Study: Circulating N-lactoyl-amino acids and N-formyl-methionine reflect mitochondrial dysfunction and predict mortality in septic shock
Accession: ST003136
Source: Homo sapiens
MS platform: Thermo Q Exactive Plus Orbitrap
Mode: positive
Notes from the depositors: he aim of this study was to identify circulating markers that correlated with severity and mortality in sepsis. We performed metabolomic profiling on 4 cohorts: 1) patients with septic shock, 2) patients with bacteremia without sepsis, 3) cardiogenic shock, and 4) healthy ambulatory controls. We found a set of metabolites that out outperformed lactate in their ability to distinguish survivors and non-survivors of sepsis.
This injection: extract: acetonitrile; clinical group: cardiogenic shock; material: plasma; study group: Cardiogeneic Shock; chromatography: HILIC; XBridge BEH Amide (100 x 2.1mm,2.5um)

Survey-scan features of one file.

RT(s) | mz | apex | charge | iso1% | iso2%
226 | 175.071 | 1.5e5 | - | - | -
226 | 361.166 | 1.4e5 | 1 | 27 | -
226 | 126.055 | 1.3e5 | - | - | -
226 | 255.238 | 1.1e5 | - | - | -
226 | 430.295 | 1.0e5 | - | - | -
226 | 301.118 | 1.0e5 | - | - | -
226 | 196.097 | 8.7e4 | - | - | -
226 | 230.102 | 8.5e4 | - | - | -
226 | 344.139 | 7.9e4 | - | - | -
226 | 245.059 | 7.8e4 | - | - | -
226 | 95.086 | 5.8e4 | - | - | -
226 | 528.280 | 5.5e4 | - | - | -
226 | 131.058 | 5.3e4 | - | - | -
227 | 196.060 | 6.8e5 | - | - | -
227 | 271.092 | 4.0e5 | 1 | 14 | -
227 | 364.196 | 3.8e5 | 1 | 20 | -
227 | 497.051 | 2.1e5 | 1 | 26 | 59
227 | 153.127 | 1.9e5 | - | - | -
227 | 135.117 | 1.7e5 | - | - | -
227 | 107.086 | 1.1e5 | - | - | -
227 | 102.066 | 8.0e4 | - | - | -
227 | 174.112 | 5.7e4 | - | - | -
227 | 93.070 | 4.3e4 | - | - | -
227 | 185.081 | 3.4e4 | - | - | -
227 | 252.125 | 3.4e4 | - | - | -
228 | 254.220 | 2.9e5 | - | - | -
228 | 85.028 | 2.2e5 | - | - | -
228 | 318.170 | 2.0e5 | - | - | -
228 | 184.060 | 1.6e5 | - | - | -
228 | 150.112 | 1.6e5 | - | - | -
228 | 347.170 | 1.4e5 | - | - | -
228 | 311.149 | 1.4e5 | 1 | 28 | -
228 | 256.224 | 1.1e5 | - | - | -
228 | 633.255 | 8.8e4 | - | - | -
228 | 393.223 | 8.0e4 | - | - | -
228 | 187.096 | 6.6e4 | - | - | -
228 | 166.050 | 5.5e4 | - | - | -
228 | 329.159 | 5.4e4 | - | - | -
228 | 286.140 | 5.4e4 | - | - | -
228 | 210.076 | 4.9e4 | - | - | -
228 | 412.284 | 4.5e4 | - | - | -
228 | 125.090 | 3.8e4 | - | - | -
228 | 201.087 | 3.7e4 | - | - | -
228 | 105.070 | 3.3e4 | - | - | -
230 | 100.022 | 6.5e5 | - | - | -
230 | 244.065 | 3.0e5 | - | - | -
230 | 180.102 | 2.6e5 | - | - | -
230 | 466.316 | 2.3e5 | 1 | 32 | -
230 | 108.081 | 2.3e5 | - | - | -
230 | 299.139 | 1.8e5 | 1 | 20 | -
230 | 189.069 | 1.1e5 | - | - | -
230 | 450.176 | 1.0e5 | - | - | -
230 | 347.222 | 9.2e4 | - | - | -
230 | 369.152 | 7.5e4 | - | - | -
230 | 408.179 | 7.5e4 | - | - | -
230 | 147.027 | 7.2e4 | - | - | -
230 | 105.001 | 7.0e4 | - | - | -
230 | 243.069 | 6.5e4 | - | - | -
230 | 274.119 | 6.4e4 | - | - | -
230 | 239.106 | 6.0e4 | - | - | -
230 | 277.209 | 5.2e4 | - | - | -
230 | 253.109 | 4.4e4 | - | - | -
230 | 202.050 | 4.0e4 | - | - | -
230 | 374.109 | 3.8e4 | - | - | -
230 | 346.131 | 3.5e4 | - | - | -
230 | 266.106 | 3.2e4 | - | - | -
231 | 162.055 | 5.2e5 | - | - | -
231 | 337.142 | 1.8e5 | 1 | 15 | -
231 | 197.067 | 1.7e5 | - | - | -
231 | 266.139 | 1.6e5 | - | - | -
231 | 118.065 | 1.3e5 | - | - | -
231 | 203.081 | 1.2e5 | - | - | -
231 | 196.865 | 8.8e4 | - | - | -
231 | 269.138 | 8.8e4 | - | - | -
231 | 256.821 | 7.4e4 | - | - | -
231 | 138.906 | 6.8e4 | - | - | -
231 | 352.103 | 6.4e4 | - | - | -
231 | 194.102 | 5.9e4 | - | - | -
231 | 222.076 | 5.6e4 | - | - | -
231 | 180.087 | 5.0e4 | - | - | -
231 | 227.039 | 4.1e4 | - | - | -
231 | 151.006 | 4.1e4 | - | - | -
231 | 315.080 | 3.9e4 | - | - | -
231 | 157.086 | 3.6e4 | - | - | -
231 | 112.039 | 3.3e4 | - | - | -
231 | 117.066 | 3.3e4 | - | - | -
232 | 137.046 | 4.4e5 | - | - | -
232 | 257.226 | 4.1e5 | - | - | -
232 | 144.066 | 4.0e5 | - | - | -
232 | 206.118 | 2.0e5 | - | - | -
232 | 298.115 | 1.6e5 | - | - | -
232 | 217.097 | 1.2e5 | - | - | -
232 | 251.075 | 1.1e5 | - | - | -
232 | 131.070 | 1.1e5 | - | - | -
232 | 89.035 | 8.8e4 | - | - | -
232 | 167.091 | 7.0e4 | - | - | -
232 | 288.108 | 6.6e4 | - | - | -
232 | 177.055 | 6.5e4 | - | - | -
232 | 269.088 | 5.6e4 | - | - | -
232 | 302.196 | 4.7e4 | - | - | -
232 | 258.818 | 3.3e4 | - | - | -
234 | 148.097 | 8.5e5 | 1 | 6 | -
234 | 173.128 | 4.8e5 | - | - | -
234 | 82.945 | 2.8e5 | - | - | -
234 | 288.092 | 2.1e5 | - | - | -
234 | 166.072 | 1.5e5 | - | - | -
234 | 207.138 | 1.4e5 | - | - | -
234 | 134.060 | 1.3e5 | - | - | -
234 | 206.150 | 1.0e5 | - | - | -
234 | 270.170 | 1.0e5 | - | - | -
234 | 249.021 | 8.5e4 | - | - | -
234 | 263.139 | 8.0e4 | - | - | -
234 | 235.133 | 7.8e4 | - | - | -
234 | 271.065 | 7.4e4 | - | - | -
234 | 155.070 | 6.2e4 | - | - | -
234 | 154.050 | 5.3e4 | - | - | -
234 | 253.143 | 5.2e4 | - | - | -
234 | 235.044 | 4.7e4 | - | - | -
234 | 295.101 | 4.6e4 | - | - | -
234 | 95.049 | 4.3e4 | - | - | -
234 | 97.065 | 4.3e4 | - | - | -
234 | 217.155 | 4.0e4 | - | - | -
234 | 129.102 | 3.2e4 | - | - | -
235 | 80.948 | 7.1e5 | - | - | -
235 | 162.058 | 6.8e5 | 1 | 7 | -
235 | 170.081 | 5.0e5 | 1 | 9 | -
235 | 162.076 | 4.5e5 | 1 | 6 | -
235 | 145.032 | 4.1e5 | 1 | 8 | -
235 | 197.102 | 3.4e5 | - | - | -
235 | 237.087 | 1.4e5 | - | - | -
235 | 293.047 | 1.0e5 | - | - | -
235 | 220.129 | 1.0e5 | - | - | -
235 | 179.091 | 7.9e4 | - | - | -
235 | 111.044 | 7.4e4 | - | - | -
235 | 129.055 | 7.2e4 | - | - | -
235 | 152.057 | 5.6e4 | - | - | -
235 | 126.895 | 3.9e4 | - | - | -
236 | 263.103 | 4.8e5 | 1 | 13 | -
236 | 388.114 | 4.3e5 | 1 | 21 | -
236 | 104.071 | 2.1e5 | - | - | -
236 | 155.045 | 1.8e5 | - | - | -
236 | 134.027 | 1.6e5 | - | - | -
236 | 172.072 | 1.5e5 | - | - | -
236 | 212.082 | 1.1e5 | - | - | -
236 | 186.112 | 9.9e4 | - | - | -
236 | 197.092 | 8.6e4 | - | - | -
236 | 270.134 | 8.4e4 | - | - | -
236 | 112.896 | 7.0e4 | - | - | -
236 | 88.022 | 6.7e4 | - | - | -
236 | 223.108 | 5.4e4 | - | - | -
236 | 314.779 | 4.6e4 | - | - | -
236 | 291.118 | 4.5e4 | - | - | -
236 | 125.060 | 4.4e4 | - | - | -
236 | 156.065 | 3.4e4 | - | - | -
237 | 224.128 | 3.7e5 | 1 | 14 | -
237 | 220.119 | 2.7e5 | 1 | 12 | -
237 | 96.922 | 2.4e5 | - | - | -
237 | 290.175 | 1.4e5 | 1 | 17 | -
237 | 275.106 | 1.1e5 | - | - | -
237 | 198.862 | 1.0e5 | - | - | -
237 | 285.085 | 9.8e4 | - | - | -
237 | 153.055 | 9.1e4 | - | - | -
237 | 98.919 | 7.5e4 | - | - | -
237 | 343.005 | 7.0e4 | - | - | -
237 | 313.100 | 6.7e4 | - | - | -
237 | 260.165 | 6.6e4 | - | - | -
237 | 208.118 | 6.6e4 | - | - | -
237 | 235.058 | 6.0e4 | - | - | -
237 | 254.824 | 5.7e4 | - | - | -
237 | 345.003 | 5.6e4 | - | - | -
237 | 224.074 | 5.4e4 | - | - | -
237 | 287.160 | 5.0e4 | - | - | -
237 | 140.903 | 4.7e4 | - | - | -
237 | 217.082 | 4.5e4 | - | - | -
237 | 172.133 | 4.1e4 | - | - | -
237 | 174.132 | 3.7e4 | - | - | -
237 | 200.859 | 3.3e4 | - | - | -
237 | 140.070 | 3.3e4 | - | - | -
237 | 718.022 | 3.3e4 | - | - | -
237 | 238.071 | 3.1e4 | - | - | -
237 | 244.850 | 3.1e4 | - | - | -
237 | 316.776 | 3.1e4 | - | - | -
239 | 158.027 | 5.3e5 | - | - | -
239 | 124.087 | 5.0e5 | - | - | -
239 | 75.055 | 1.7e5 | - | - | -
239 | 98.071 | 1.6e5 | - | - | -
239 | 290.160 | 1.5e5 | - | - | -
239 | 176.037 | 1.4e5 | - | - | -
239 | 197.056 | 1.3e5 | - | - | -
239 | 104.992 | 1.3e5 | - | - | -
239 | 183.069 | 1.2e5 | - | - | -
239 | 227.053 | 1.1e5 | - | - | -
239 | 195.113 | 1.0e5 | - | - | -
239 | 448.232 | 8.9e4 | 1 | 29 | -
239 | 297.088 | 4.1e4 | - | - | -
239 | 287.100 | 4.1e4 | - | - | -
239 | 216.077 | 3.8e4 | - | - | -
239 | 246.847 | 3.4e4 | - | - | -
239 | 222.097 | 3.4e4 | - | - | -
239 | 162.022 | 3.3e4 | - | - | -
240 | 160.133 | 4.9e5 | 1 | 7 | -
240 | 118.065 | 1.6e5 | - | - | -
240 | 136.048 | 8.0e4 | - | - | -
241 | 307.019 | 1.6e5 | - | - | -
241 | 399.141 | 7.5e4 | - | - | -
241 | 200.103 | 5.6e4 | - | - | -
241 | 205.051 | 3.6e4 | - | - | -
242 | 244.154 | 3.7e5 | - | - | -
242 | 73.076 | 1.4e5 | - | - | -
242 | 589.301 | 9.8e4 | 1 | 46 | -
242 | 181.097 | 9.7e4 | - | - | -
242 | 158.154 | 9.6e4 | - | - | -
242 | 212.103 | 9.2e4 | - | - | -
242 | 581.075 | 8.3e4 | - | - | -
242 | 491.106 | 6.9e4 | - | - | -
242 | 264.123 | 4.5e4 | - | - | -
244 | 157.076 | 6.5e5 | 1 | 10 | -
244 | 155.974 | 4.7e5 | - | - | -
244 | 175.086 | 4.1e5 | - | - | -
244 | 701.204 | 3.3e5 | 1 | 44 | -
244 | 199.001 | 3.2e5 | - | - | -
244 | 219.076 | 3.0e5 | - | - | -
244 | 221.092 | 2.7e5 | - | - | -
244 | 158.084 | 2.4e5 | - | - | -
244 | 201.065 | 2.4e5 | - | - | -
244 | 338.149 | 2.0e5 | - | - | -
244 | 360.131 | 1.7e5 | - | - | -
244 | 144.982 | 1.6e5 | - | - | -
244 | 173.071 | 1.6e5 | - | - | -
244 | 355.004 | 1.3e5 | - | - | -
244 | 145.076 | 8.6e4 | - | - | -
244 | 380.255 | 7.0e4 | - | - | -
244 | 194.081 | 5.4e4 | - | - | -
244 | 228.232 | 4.9e4 | - | - | -
244 | 71.060 | 4.9e4 | - | - | -
244 | 221.111 | 4.7e4 | - | - | -
244 | 467.152 | 3.8e4 | - | - | -
245 | 206.095 | 6.3e5 | - | - | -
245 | 475.132 | 5.2e5 | 1 | 37 | -
245 | 170.060 | 5.0e5 | - | - | -
245 | 431.168 | 4.2e5 | - | - | -
245 | 143.073 | 3.2e5 | - | - | -
245 | 117.057 | 3.2e5 | 1 | 16 | -
245 | 265.035 | 2.9e5 | - | - | -
245 | 218.092 | 2.6e5 | - | - | -
245 | 189.067 | 2.6e5 | - | - | -
245 | 679.222 | 2.6e5 | - | - | -
245 | 115.054 | 2.5e5 | - | - | -
245 | 142.065 | 1.8e5 | - | - | -
245 | 160.076 | 1.3e5 | - | - | -
245 | 453.150 | 8.8e4 | - | - | -
245 | 199.180 | 7.6e4 | - | - | -
245 | 228.076 | 7.2e4 | - | - | -
245 | 183.102 | 7.0e4 | - | - | -
245 | 565.260 | 6.4e4 | - | - | -
245 | 279.101 | 4.5e4 | - | - | -
245 | 333.022 | 3.9e4 | - | - | -
245 | 334.137 | 3.7e4 | - | - | -
246 | 307.144 | 2.1e5 | - | - | -
246 | 74.023 | 1.7e5 | - | - | -
246 | 138.013 | 1.2e5 | - | - | -
246 | 128.933 | 1.0e5 | - | - | -
246 | 560.306 | 8.7e4 | - | - | -
246 | 301.118 | 8.0e4 | - | - | -
246 | 408.179 | 7.5e4 | - | - | -
246 | 122.060 | 7.0e4 | - | - | -
246 | 287.160 | 6.6e4 | - | - | -
246 | 235.071 | 6.1e4 | - | - | -
246 | 422.195 | 5.1e4 | - | - | -
246 | 501.198 | 4.8e4 | - | - | -
246 | 152.107 | 4.8e4 | - | - | -
246 | 89.038 | 4.3e4 | - | - | -
247 | 167.083 | 8.3e5 | - | - | -
247 | 190.086 | 7.2e5 | 1 | 11 | -
247 | 80.049 | 5.0e5 | - | - | -
247 | 124.087 | 4.5e5 | - | - | -
247 | 758.569 | 4.1e5 | 1 | 54 | -
247 | 158.117 | 3.9e5 | - | - | -
247 | 121.078 | 3.8e5 | - | - | -
247 | 207.112 | 3.3e5 | - | - | -
247 | 93.070 | 2.3e5 | - | - | -
247 | 496.339 | 2.1e5 | - | - | -
247 | 148.076 | 1.7e5 | - | - | -
247 | 786.600 | 1.6e5 | 1 | 58 | -
247 | 784.583 | 1.4e5 | - | - | -
247 | 102.046 | 1.3e5 | - | - | -
247 | 121.065 | 1.2e5 | - | - | -
247 | 85.028 | 1.2e5 | - | - | -
247 | 168.065 | 1.2e5 | - | - | -
247 | 198.062 | 1.1e5 | - | - | -
247 | 172.096 | 1.1e5 | - | - | -
247 | 533.091 | 7.9e4 | - | - | -
247 | 111.092 | 7.5e4 | - | - | -
247 | 113.060 | 6.4e4 | - | - | -
247 | 705.198 | 6.3e4 | - | - | -
247 | 135.080 | 6.2e4 | - | - | -
247 | 172.119 | 6.1e4 | - | - | -
247 | 498.309 | 5.2e4 | - | - | -
247 | 522.355 | 5.1e4 | - | - | -
247 | 200.140 | 5.0e4 | - | - | -
247 | 147.113 | 5.0e4 | - | - | -
247 | 93.021 | 4.8e4 | - | - | -
247 | 314.148 | 4.4e4 | - | - | -
247 | 279.159 | 4.3e4 | - | - | -
247 | 122.071 | 4.3e4 | - | - | -
247 | 528.198 | 3.3e4 | - | - | -
248 | 91.054 | 8.0e5 | 1 | 7 | -
248 | 136.076 | 6.9e5 | 1 | 10 | -
248 | 253.056 | 6.6e5 | 1 | 12 | -
248 | 263.139 | 3.1e5 | - | - | -
248 | 77.038 | 2.8e5 | - | - | -
248 | 782.568 | 2.4e5 | 1 | 57 | -
248 | 175.079 | 2.2e5 | - | - | -
248 | 436.121 | 2.2e5 | - | - | -
248 | 164.074 | 1.9e5 | - | - | -
248 | 222.079 | 1.6e5 | - | - | -
248 | 174.055 | 1.5e5 | - | - | -
248 | 183.076 | 1.4e5 | - | - | -
248 | 477.213 | 1.4e5 | - | - | -
248 | 119.073 | 1.3e5 | - | - | -
248 | 176.128 | 1.2e5 | - | - | -
248 | 79.054 | 1.2e5 | - | - | -
248 | 479.127 | 1.2e5 | - | - | -
248 | 359.124 | 1.1e5 | - | - | -
248 | 430.161 | 1.1e5 | - | - | -
248 | 806.567 | 1.0e5 | 1 | 43 | -
248 | 359.111 | 1.0e5 | - | - | -
248 | 808.582 | 9.8e4 | 1 | 45 | -
248 | 99.067 | 9.8e4 | - | - | -
248 | 105.070 | 9.8e4 | - | - | -
248 | 175.119 | 9.3e4 | - | - | -
248 | 104.062 | 7.9e4 | - | - | -
248 | 520.339 | 7.3e4 | - | - | -
248 | 138.091 | 6.9e4 | - | - | -
248 | 319.102 | 6.5e4 | - | - | -
248 | 308.172 | 5.4e4 | - | - | -
248 | 164.070 | 5.3e4 | - | - | -
248 | 116.082 | 5.3e4 | - | - | -
248 | 78.046 | 4.2e4 | - | - | -
248 | 446.135 | 4.0e4 | - | - | -
249 | 281.113 | 5.5e5 | - | - | -
249 | 247.048 | 4.3e5 | - | - | -
249 | 288.107 | 3.3e5 | - | - | -
249 | 303.095 | 3.1e5 | - | - | -
249 | 85.028 | 3.0e5 | - | - | -
249 | 234.167 | 2.0e5 | - | - | -
249 | 120.044 | 1.9e5 | - | - | -
249 | 203.053 | 1.9e5 | - | - | -
249 | 163.086 | 1.8e5 | - | - | -
249 | 261.094 | 1.6e5 | - | - | -
249 | 397.110 | 1.5e5 | - | - | -
249 | 191.085 | 1.4e5 | - | - | -
249 | 291.031 | 1.3e5 | - | - | -
249 | 275.124 | 1.1e5 | - | - | -
249 | 236.171 | 1.1e5 | - | - | -
249 | 527.661 | 9.2e4 | - | - | -
249 | 810.599 | 9.1e4 | 1 | 52 | -
249 | 214.143 | 9.0e4 | - | - | -
249 | 513.319 | 7.8e4 | - | - | -
249 | 173.081 | 7.8e4 | - | - | -
249 | 483.634 | 6.7e4 | - | - | -
249 | 333.078 | 6.3e4 | - | - | -
249 | 780.550 | 5.4e4 | - | - | -
249 | 150.055 | 4.9e4 | - | - | -
249 | 71.049 | 4.8e4 | - | - | -
249 | 583.253 | 4.4e4 | - | - | -
251 | 591.317 | 3.9e5 | 1 | 33 | -
251 | 296.149 | 3.3e5 | - | - | -
251 | 154.061 | 2.2e5 | - | - | -
251 | 490.285 | 1.6e5 | - | - | -
251 | 268.009 | 1.5e5 | - | - | -
251 | 226.024 | 1.0e5 | - | - | -
251 | 135.003 | 8.7e4 | - | - | -
251 | 226.082 | 8.2e4 | - | - | -
251 | 155.082 | 5.5e4 | - | - | -
251 | 455.069 | 4.5e4 | - | - | -
251 | 542.335 | 4.1e4 | 3 | 87 | -
251 | 494.080 | 4.0e4 | - | - | -
251 | 163.133 | 3.9e4 | - | - | -
252 | 256.118 | 8.1e5 | 1 | 13 | -
252 | 242.045 | 2.6e5 | - | - | -
252 | 154.050 | 2.0e5 | - | - | -
252 | 446.259 | 1.7e5 | - | - | -
252 | 203.139 | 7.3e4 | - | - | -
252 | 74.071 | 6.7e4 | - | - | -
252 | 89.035 | 4.4e4 | - | - | -
252 | 325.967 | 4.2e4 | - | - | -
252 | 100.051 | 3.1e4 | - | - | -
253 | 130.050 | 8.5e5 | - | - | -
253 | 402.233 | 1.8e5 | - | - | -
253 | 132.151 | 1.7e5 | - | - | -
253 | 351.158 | 1.2e5 | - | - | -
253 | 223.020 | 1.1e5 | - | - | -
253 | 88.039 | 9.7e4 | - | - | -
253 | 86.122 | 8.3e4 | - | - | -
253 | 177.065 | 5.4e4 | - | - | -
253 | 132.077 | 4.1e4 | - | - | -
253 | 395.195 | 3.9e4 | - | - | -
253 | 112.039 | 3.8e4 | - | - | -
253 | 266.984 | 3.6e4 | - | - | -
